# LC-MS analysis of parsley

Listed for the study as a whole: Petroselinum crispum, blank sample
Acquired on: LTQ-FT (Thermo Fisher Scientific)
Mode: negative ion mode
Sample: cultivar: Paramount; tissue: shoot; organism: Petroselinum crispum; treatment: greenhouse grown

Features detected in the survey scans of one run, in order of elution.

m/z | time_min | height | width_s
581.6638 | 39.85 | 2.1e4 | 15
519.1149 | 39.85 | 1.9e4 | 13
553.1567 | 39.85 | 1.9e4 | 15
487.1460 | 39.89 | 8.9e4 | 25
567.2660 | 39.89 | 2.2e4 | 19
497.2241 | 39.93 | 6.6e4 | 22
665.1360 | 39.93 | 3.1e4 | 17
431.1198 | 39.93 | 1.8e4 | 13
713.1571 | 39.97 | 2.7e4 | 24
401.1851 | 39.97 | 2.5e4 | 13
629.2088 | 39.97 | 2.0e4 | 17
477.1980 | 40.00 | 7.1e4 | 31
498.1617 | 40.03 | 8.0e4 | 20
379.1976 | 40.07 | 4.6e4 | 15
563.2347 | 40.07 | 3.4e4 | 22
775.2661 | 40.07 | 2.2e4 | 14
526.2229 | 40.07 | 1.9e4 | 13
547.2400 | 40.10 | 3.9e4 | 29
526.2403 | 40.10 | 2.0e4 | 29
571.2248 | 40.14 | 2.5e4 | 15
581.6313 | 40.14 | 2.2e4 | 21
795.3291 | 40.17 | 3.3e4 | 15
779.2763 | 40.17 | 3.0e4 | 25
327.1088 | 40.17 | 2.5e4 | 26
803.3555 | 40.17 | 2.4e4 | 13
485.2245 | 40.21 | 3.9e4 | 13
289.1296 | 40.21 | 3.2e4 | 19
721.3284 | 40.21 | 2.6e4 | 13
965.3869 | 40.21 | 2.4e4 | 19
679.2820 | 40.21 | 2.2e4 | 21
595.2245 | 40.21 | 2.1e4 | 19
338.0885 | 40.25 | 3.5e4 | 23
1113.3662 | 40.25 | 3.4e4 | 11
679.1519 | 40.25 | 2.3e4 | 19
595.1306 | 40.25 | 2.1e4 | 19
439.2187 | 40.25 | 2.0e4 | 17
967.4030 | 40.32 | 6.4e4 | 15
797.3451 | 40.32 | 5.2e4 | 13
1189.3831 | 40.32 | 3.3e4 | 13
613.2140 | 40.32 | 1.9e4 | 17
529.1204 | 40.32 | 1.9e4 | 21
973.4496 | 40.35 | 7.0e4 | 10
337.1507 | 40.35 | 4.8e4 | 17
801.3760 | 40.35 | 3.3e4 | 12
509.2148 | 40.35 | 2.0e4 | 23
793.2955 | 40.35 | 1.9e4 | 12
971.4336 | 40.39 | 3.4e4 | 19
635.1654 | 40.39 | 2.6e4 | 18
526.2146 | 40.39 | 2.3e4 | 12
526.2295 | 40.39 | 1.8e4 | 6
551.1775 | 40.42 | 3.7e4 | 25
581.6431 | 40.42 | 2.4e4 | 29
526.2506 | 40.42 | 2.2e4 | 31
875.3189 | 40.42 | 1.9e4 | 12
597.1463 | 40.46 | 3.1e4 | 14
843.3862 | 40.46 | 2.0e4 | 16
650.0720 | 40.46 | 1.9e4 | 29
535.2036 | 40.52 | 3.1e4 | 34
811.1935 | 40.52 | 2.5e4 | 14
647.2192 | 40.56 | 5.0e4 | 17
593.2089 | 40.56 | 4.9e4 | 46
367.1037 | 40.56 | 2.3e4 | 23
625.1410 | 40.59 | 5.9e4 | 13
619.1667 | 40.59 | 5.2e4 | 13
504.1444 | 40.63 | 5.0e4 | 25
525.2193 | 40.63 | 4.3e4 | 23
369.1589 | 40.63 | 3.7e4 | 17
681.2976 | 40.63 | 3.3e4 | 17
581.6344 | 40.63 | 2.2e4 | 15
563.1985 | 40.66 | 1.8e4 | 19
649.2348 | 40.70 | 6.5e4 | 21
543.1359 | 40.70 | 6.3e4 | 21
683.2406 | 40.70 | 3.3e4 | 13
341.0882 | 40.70 | 3.2e4 | 23
499.1461 | 40.70 | 2.9e4 | 21
519.1722 | 40.70 | 2.7e4 | 27
565.1777 | 40.74 | 7.2e4 | 23
607.1882 | 40.74 | 4.5e4 | 17
573.1828 | 40.74 | 3.9e4 | 15
526.2224 | 40.74 | 2.1e4 | 17
650.0380 | 40.74 | 2.1e4 | 15
537.1981 | 40.74 | 2.0e4 | 19
581.6143 | 40.74 | 2.0e4 | 11
923.2836 | 40.74 | 2.0e4 | 15
341.1245 | 40.77 | 5.0e4 | 15
801.2094 | 40.77 | 4.5e4 | 13
755.2040 | 40.77 | 2.5e4 | 13
581.6226 | 40.81 | 2.4e4 | 10
526.2301 | 40.81 | 2.3e4 | 12
849.3035 | 40.81 | 2.2e4 | 19
1013.4084 | 40.81 | 2.2e4 | 15
650.0467 | 40.81 | 2.1e4 | 10
480.4721 | 40.81 | 1.8e4 | 15
461.1668 | 40.84 | 4.7e4 | 15
973.4499 | 40.84 | 2.7e4 | 12
969.4189 | 40.84 | 1.9e4 | 19
693.1670 | 40.88 | 9.9e4 | 17
589.1776 | 40.88 | 6.3e4 | 24
1245.3735 | 40.88 | 3.8e4 | 12
489.1043 | 40.88 | 3.0e4 | 15
